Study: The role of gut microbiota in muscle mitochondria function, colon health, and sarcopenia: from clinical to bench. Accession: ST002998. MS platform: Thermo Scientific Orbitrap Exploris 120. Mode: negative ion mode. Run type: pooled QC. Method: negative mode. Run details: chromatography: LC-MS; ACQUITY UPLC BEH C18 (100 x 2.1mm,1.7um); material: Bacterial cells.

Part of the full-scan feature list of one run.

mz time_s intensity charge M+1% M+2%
452.7 212 7.2e5 - - -
332.7 212 4.4e5 - - -
412.7 212 3.8e5 - - -
333.1 212 3.1e5 - - -
339.1 212 2.8e5 - - -
384.7 212 2.6e5 - - -
323.1 212 2.4e5 - - -
280.1 212 2.1e5 - - -
539.3 212 1.7e5 - - -
770.4 212 1.7e5 - - -
489.2 212 7.8e4 - - -
272.2 213 1.6e6 - - -
273.1 213 1.0e6 - - -
227.1 213 9.6e5 - - -
544.2 213 7.9e5 - - -
516.2 213 6.5e5 - - -
262.1 213 6.3e5 - - -
605.3 213 5.9e5 - - -
180.1 213 5.8e5 - - -
1028.5 213 5.4e5 1 49 -
590.3 213 3.5e5 - - -
453.2 213 3.5e5 - - -
144.1 213 2.8e5 - - -
538.8 213 2.6e5 - - -
354.2 213 2.3e5 - - -
284.1 213 2.0e5 - - -
336.1 213 1.8e5 - - -
520.3 213 1.7e5 - - -
1006.6 213 1.4e6 1 57 19
184.1 213 4.7e5 - - -
359.2 213 4.3e5 - - -
715.3 213 4.0e5 - - -
314.1 213 3.2e5 - - -
275.1 213 2.5e5 - - -
493.2 213 2.3e5 - - -
655.3 213 1.9e5 - - -
182.0 213 1.8e5 - - -
102.1 213 1.7e5 - - -
148.0 213 1.4e5 - - -
525.2 214 2.1e6 1 25 -
428.2 214 8.8e5 - - -
221.1 214 5.1e5 - - -
199.0 214 4.7e5 - - -
256.1 214 4.4e5 - - -
215.1 214 4.4e5 - - -
557.3 214 3.8e5 - - -
279.1 214 3.0e5 - - -
400.2 214 2.7e5 - - -
660.3 214 2.5e5 1 62 -
328.1 214 2.3e5 - - -
440.2 214 1.7e5 - - -
533.2 214 1.6e5 - - -
327.1 214 1.5e5 - - -
390.2 214 9.2e4 - - -
156.0 215 1.5e6 - - -
823.9 215 1.1e6 1 47 -
824.4 215 1.0e6 - - -
128.0 215 9.2e5 - - -
285.1 215 8.9e5 - - -
230.1 215 8.5e5 - - -
299.1 215 8.2e5 - - -
455.2 215 6.4e5 - - -
458.2 215 5.3e5 - - -
329.2 215 4.7e5 - - -
511.2 215 4.7e5 - - -
581.3 215 4.4e5 - - -
289.1 215 4.1e5 - - -
601.3 215 4.0e5 - - -
415.2 215 3.8e5 - - -
619.3 215 3.5e5 1 30 -
619.8 215 3.3e5 - - -
1042.1 215 3.1e5 - - -
1041.6 215 2.6e5 1 69 -
86.0 215 2.0e5 - - -
841.4 215 1.7e5 - - -
235.0 215 1.7e5 - - -
682.3 215 1.7e5 - - -
238.1 215 1.6e5 - - -
281.2 215 1.3e5 - - -
625.3 215 1.1e5 - - -
410.1 215 9.7e4 - - -
433.1 215 9.6e4 - - -
370.2 215 1.7e6 - - -
542.3 215 1.5e6 1 23 -
267.1 215 1.4e6 - - -
422.2 215 1.3e6 - - -
251.1 215 9.9e5 - - -
549.3 215 6.5e5 - - -
703.3 215 6.4e5 1 30 18
158.0 215 6.3e5 - - -
255.2 215 6.3e5 1 18 -
577.3 215 6.3e5 - - -
168.0 215 6.1e5 - - -
519.3 215 6.0e5 - - -
129.0 215 5.0e5 - - -
577.8 215 4.6e5 - - -
233.1 215 4.5e5 - - -
668.3 215 4.3e5 1 25 -
399.2 215 3.9e5 - - -
244.1 215 3.6e5 - - -
